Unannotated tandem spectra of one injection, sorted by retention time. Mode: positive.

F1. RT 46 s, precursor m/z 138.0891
55.9331 [100]
53.0370 [41]
51.0223 [34]
92.0458 [23]
53.0008 [23]
79.0390 [13]
63.0200 [11]
90.0428 [11]
65.0362 [9]
55.0178 [8]
94.0692 [8]
50.0151 [7]
55.9790 [7]
81.0507 [4]

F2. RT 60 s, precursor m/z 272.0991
154.0493 [100]
115.0430 [68]
103.0316 [63]
167.0546 [47]
140.0349 [43]
183.0668 [37]
127.0396 [33]
169.0491 [32]
130.0505 [31]
214.0336 [31]
116.0442 [30]
80.0387 [28]
155.0523 [28]
77.0290 [26]

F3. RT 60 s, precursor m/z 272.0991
115.0351 [100]
70.0576 [42]
140.0293 [37]
169.0528 [37]
58.9995 [28]
104.0383 [26]
128.0433 [25]
155.0441 [22]
91.0409 [20]
89.0298 [20]
128.0280 [19]
81.0483 [19]
131.0447 [19]
206.0634 [18]

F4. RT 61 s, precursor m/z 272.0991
91.0403 [100]
77.0318 [92]
115.0403 [75]
219.0750 [60]
65.0278 [57]
154.0484 [52]
171.0464 [45]
126.0328 [43]
85.0714 [38]
108.0682 [38]
153.0347 [30]
103.0407 [25]
194.0549 [25]
113.0276 [23]

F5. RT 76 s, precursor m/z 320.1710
119.0037 [100]
136.0247 [42]
94.0155 [16]
69.0502 [12]
92.0009 [12]
109.0206 [11]
67.0109 [9]
148.0238 [7]
57.0184 [4]
137.0236 [4]
53.0247 [3]
120.0054 [3]
121.0202 [3]
56.9493 [3]

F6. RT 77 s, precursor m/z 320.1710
119.0019 [100]
136.0234 [36]
94.0146 [16]
91.9979 [13]
69.0487 [8]
148.0198 [8]
120.0047 [7]
67.0099 [6]
77.0193 [4]
55.0142 [3]
109.0248 [3]
83.0602 [2]
221.0412 [2]
82.0194 [2]

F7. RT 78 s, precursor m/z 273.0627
77.0394 [100]
127.0547 [37]
144.0735 [31]
167.0733 [13]
55.0161 [11]
156.0652 [11]
140.0619 [10]
193.0645 [9]
178.0597 [9]
117.0562 [8]
115.0501 [8]
181.0712 [7]
51.0227 [6]
154.0630 [6]

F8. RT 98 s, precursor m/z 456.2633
204.1182 [100]
310.1906 [85]
296.1849 [84]
205.1269 [77]
295.1740 [59]
107.0804 [58]
311.1964 [48]
130.0884 [38]
312.2039 [32]
297.1854 [30]
193.1197 [28]
133.1012 [28]
192.1173 [26]
219.1300 [25]

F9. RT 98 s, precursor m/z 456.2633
204.0583 [100]
107.0490 [93]
205.0647 [80]
296.0957 [65]
310.0988 [57]
130.0506 [50]
295.0877 [42]
192.0581 [38]
297.0991 [35]
206.0754 [30]
312.1120 [28]
293.0727 [27]
308.0858 [26]
311.1039 [24]

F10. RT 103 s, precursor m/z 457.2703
107.0597 [100]
311.1384 [90]
204.0805 [74]
324.1443 [67]
205.0881 [60]
338.1572 [46]
312.1456 [41]
219.0881 [37]
296.1245 [27]
297.1326 [26]
310.1308 [23]
108.0618 [22]
192.0781 [22]
339.1599 [21]

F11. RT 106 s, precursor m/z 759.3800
98.9746 [100]
193.0882 [89]
235.0975 [21]
185.0118 [14]
124.9896 [14]
194.0913 [13]
167.0009 [11]
253.1083 [11]
112.9892 [10]
140.9852 [10]
158.9956 [9]
277.1102 [8]
124.9536 [8]
110.9720 [8]

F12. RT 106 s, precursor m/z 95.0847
50.0155 [100]
55.9329 [97]
61.0089 [38]

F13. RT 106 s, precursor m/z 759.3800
98.9743 [100]
193.0877 [90]
124.9908 [19]
235.1004 [18]
124.9538 [14]
185.0080 [13]
173.0109 [12]
110.9737 [12]
253.1071 [10]
194.0945 [10]
56.9642 [9]
182.9933 [9]
158.9970 [8]
277.1143 [8]

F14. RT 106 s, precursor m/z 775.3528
140.9608 [100]
227.0711 [96]
114.9462 [75]
170.9709 [35]
251.0703 [35]
228.0739 [32]
126.9471 [28]
158.9691 [28]
209.0567 [28]
181.0486 [28]
151.0171 [27]
179.0483 [26]
142.9777 [24]
144.9576 [21]

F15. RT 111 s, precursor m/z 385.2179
105.0686 [100]
77.0377 [46]
79.0545 [23]
91.0530 [10]
103.0527 [9]
106.0724 [7]
71.0463 [6]
230.1006 [6]
61.0266 [5]
55.0540 [5]
131.0378 [4]
72.0496 [4]
56.0527 [4]
227.9912 [4]

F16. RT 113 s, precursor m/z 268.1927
167.0523 [100]
118.0519 [80]
91.0426 [79]
168.0618 [50]
77.0289 [49]
166.0424 [43]
128.0474 [41]
65.0294 [34]
51.0177 [26]
154.0462 [20]
105.0311 [18]
139.0392 [18]
106.0519 [17]
117.0457 [17]

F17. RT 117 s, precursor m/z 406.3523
70.0568 [100]
57.0633 [59]
68.0413 [13]
83.0650 [11]
55.0469 [9]
56.0437 [9]
71.0749 [8]
96.0704 [5]
202.1950 [5]
133.0923 [4]
86.0881 [4]
89.0680 [4]
55.0351 [3]
58.0585 [3]

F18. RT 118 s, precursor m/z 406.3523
57.0632 [100]
70.0568 [64]
68.0419 [18]
102.0790 [16]
58.0646 [14]
55.0486 [14]
100.0666 [12]
88.0655 [10]
218.0610 [7]
133.0497 [6]
71.0745 [6]
84.0699 [6]
71.0597 [5]
207.0411 [5]

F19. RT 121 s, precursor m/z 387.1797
105.0583 [100]
79.0460 [47]
77.0301 [37]
103.0428 [21]
65.0297 [7]
51.0166 [6]
80.0464 [6]
106.0602 [5]
91.0444 [4]
78.0315 [4]
176.0699 [2]
104.0463 [2]
188.0987 [1]
69.0632 [1]

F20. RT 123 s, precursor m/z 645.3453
71.0402 [100]
71.0066 [63]
55.0504 [51]
85.0194 [40]
57.0666 [36]
57.0270 [28]
134.0983 [23]
183.0813 [22]
83.0364 [17]
93.0208 [17]
168.0558 [14]
169.0328 [13]
143.0051 [13]
187.0420 [8]

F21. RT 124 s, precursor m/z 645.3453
71.0431 [100]
57.0273 [67]
169.0277 [56]
183.0768 [26]
127.0262 [18]
187.0317 [16]
149.0411 [15]
85.0186 [14]
86.0179 [12]
340.1192 [12]
80.0110 [11]
95.0356 [9]

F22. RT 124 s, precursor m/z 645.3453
85.0187 [100]
57.0613 [56]
71.0381 [45]
165.0893 [33]
101.0479 [28]
169.0211 [20]
236.0217 [20]
235.0130 [18]
58.0646 [16]
65.0297 [14]
55.0464 [14]
70.0566 [8]
140.9919 [8]
263.9721 [7]

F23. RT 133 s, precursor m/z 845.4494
315.1053 [100]
461.1581 [70]
169.0442 [66]
71.0476 [65]
237.1444 [63]
407.2718 [35]
83.0469 [23]
187.0550 [23]
462.1688 [20]
129.0512 [18]
87.0430 [16]
529.2703 [15]
331.0909 [15]
375.1296 [14]

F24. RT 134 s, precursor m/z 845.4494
315.1028 [100]
407.2721 [96]
237.1428 [82]
169.0449 [82]
461.1596 [72]
85.0267 [69]
71.0479 [57]
168.0398 [42]
316.1005 [35]
95.0086 [31]
68.0482 [23]
463.1600 [22]
83.0066 [22]
187.0564 [21]

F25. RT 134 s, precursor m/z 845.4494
315.1033 [100]
168.0368 [67]
237.1445 [59]
113.0168 [51]
169.0445 [46]
407.2658 [35]
85.0270 [32]
461.1682 [32]
238.1424 [26]
170.0571 [24]
71.0475 [22]
96.0524 [20]
112.0380 [20]
682.8317 [17]

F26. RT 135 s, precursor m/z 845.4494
315.0962 [100]
71.0485 [67]
238.1435 [39]
407.2693 [38]
83.0458 [37]
333.1134 [35]
461.1566 [33]
375.1135 [31]
169.0466 [28]
85.0263 [27]
86.0327 [25]
237.1423 [20]
462.1612 [19]
95.0078 [18]

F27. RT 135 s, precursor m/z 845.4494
315.1022 [100]
71.0474 [88]
169.0475 [57]
85.0258 [56]
461.1612 [51]
407.2736 [46]
211.1198 [44]
462.1521 [41]
87.0441 [38]
133.0205 [37]
172.0708 [35]
168.0402 [35]
237.1414 [34]
463.1575 [32]

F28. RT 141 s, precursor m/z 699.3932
71.0218 [100]
84.9933 [87]
57.0116 [54]
168.9773 [44]
111.0028 [25]
237.0518 [24]
85.9978 [17]
186.9817 [15]
314.9764 [15]
58.0112 [13]
75.0143 [13]
83.0146 [12]
83.9880 [11]
332.9939 [11]

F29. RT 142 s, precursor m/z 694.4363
84.9948 [100]
71.0201 [86]
83.0169 [40]
57.0104 [31]
81.0375 [24]
69.0418 [24]
95.0474 [19]
55.0317 [17]
110.9979 [12]
67.0260 [12]
137.0768 [9]
135.0603 [9]
85.9986 [9]
129.0019 [8]

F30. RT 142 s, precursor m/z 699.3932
84.9924 [100]
71.0198 [79]
75.0126 [33]
57.0099 [20]
168.9787 [20]
314.9736 [19]
72.0218 [14]
110.9971 [13]
83.0155 [11]
186.9829 [10]
552.2631 [8]
107.9694 [8]
70.9833 [8]
63.0178 [7]

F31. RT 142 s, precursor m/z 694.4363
71.0193 [100]
84.9931 [80]
83.0144 [34]
57.0092 [26]
95.0456 [24]
110.9966 [23]
81.0365 [22]
69.0422 [17]
55.0311 [15]
67.0267 [12]
137.0741 [9]
69.0031 [9]
93.0295 [8]
161.0654 [8]

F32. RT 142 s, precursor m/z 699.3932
71.0201 [100]
84.9933 [90]
314.9705 [33]
127.9873 [20]
168.9784 [19]
57.0120 [17]
69.0027 [16]
407.1058 [15]
82.9735 [13]
237.0490 [11]
70.9799 [11]
83.0116 [10]
193.0306 [10]
186.9851 [10]

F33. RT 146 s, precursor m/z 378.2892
167.0715 [100]
168.0775 [75]
184.0975 [72]
107.0583 [42]
93.0569 [34]
55.0542 [33]
169.0829 [17]
183.0887 [16]
119.0588 [14]
195.0909 [14]
185.0990 [13]
92.0477 [12]
66.0451 [10]
117.0429 [9]

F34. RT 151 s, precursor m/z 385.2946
55.0320 [100]
67.0274 [46]
81.0376 [44]
79.0229 [27]
95.0457 [26]
69.0411 [23]
68.0293 [12]
77.0074 [12]
71.0199 [11]
91.0181 [10]
54.9943 [9]
105.0272 [7]
57.0111 [7]
56.0353 [7]

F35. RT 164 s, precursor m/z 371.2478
339.1850 [100]
340.1892 [30]
157.0881 [14]
184.1110 [14]
182.0942 [9]
325.1708 [9]
158.0936 [9]
341.1910 [7]
181.0838 [3]
326.1731 [3]
198.1263 [3]
183.1017 [3]
355.2150 [2]
185.1152 [2]

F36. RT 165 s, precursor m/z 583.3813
57.0687 [100]
72.0863 [19]
158.0982 [16]
199.1306 [15]
58.0629 [14]
71.0832 [14]
70.0631 [11]
167.0731 [10]
388.2280 [10]
56.0560 [8]
284.1278 [8]
206.0801 [7]
317.1812 [7]
311.3024 [6]

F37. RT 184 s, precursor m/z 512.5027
57.0787 [100]
70.0775 [42]
71.0959 [32]
88.0903 [25]
102.1074 [19]
69.0792 [17]
95.1007 [15]
85.1135 [13]
58.0749 [11]
55.0618 [10]
81.0815 [9]
73.0421 [7]
68.0587 [7]
103.1117 [5]

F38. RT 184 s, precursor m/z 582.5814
57.0792 [100]
70.0772 [65]
88.0905 [53]
71.0972 [41]
102.1079 [24]
55.0627 [23]
67.0664 [17]
95.0998 [13]
69.0818 [12]
85.1145 [11]
311.3414 [9]
106.1019 [7]
84.0915 [7]
83.0996 [7]

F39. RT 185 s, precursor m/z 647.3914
93.0688 [100]
83.0469 [58]
105.0722 [39]
159.0968 [37]
119.0473 [33]
121.0631 [28]
270.0666 [17]
95.0811 [17]
71.0820 [15]
102.8684 [15]
448.2675 [15]
95.0458 [14]
55.0536 [14]
144.0492 [12]

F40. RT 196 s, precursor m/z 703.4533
83.0455 [100]
95.0891 [91]
55.0562 [84]
85.0249 [69]
82.0648 [68]
69.0342 [68]
198.1246 [56]
703.4484 [56]
85.0798 [55]
194.1574 [54]
93.0564 [51]
107.0870 [50]
431.1862 [32]
119.0775 [31]

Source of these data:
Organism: Antarctic bacteria
Acquired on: Agilent QTOF
Preparation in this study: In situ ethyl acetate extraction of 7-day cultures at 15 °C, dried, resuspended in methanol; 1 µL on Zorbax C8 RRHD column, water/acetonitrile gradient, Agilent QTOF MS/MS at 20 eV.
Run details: medium: M2
Title: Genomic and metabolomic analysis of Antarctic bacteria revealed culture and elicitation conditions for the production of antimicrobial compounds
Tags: Metabolome, Antarctic, Bacteria
MassIVE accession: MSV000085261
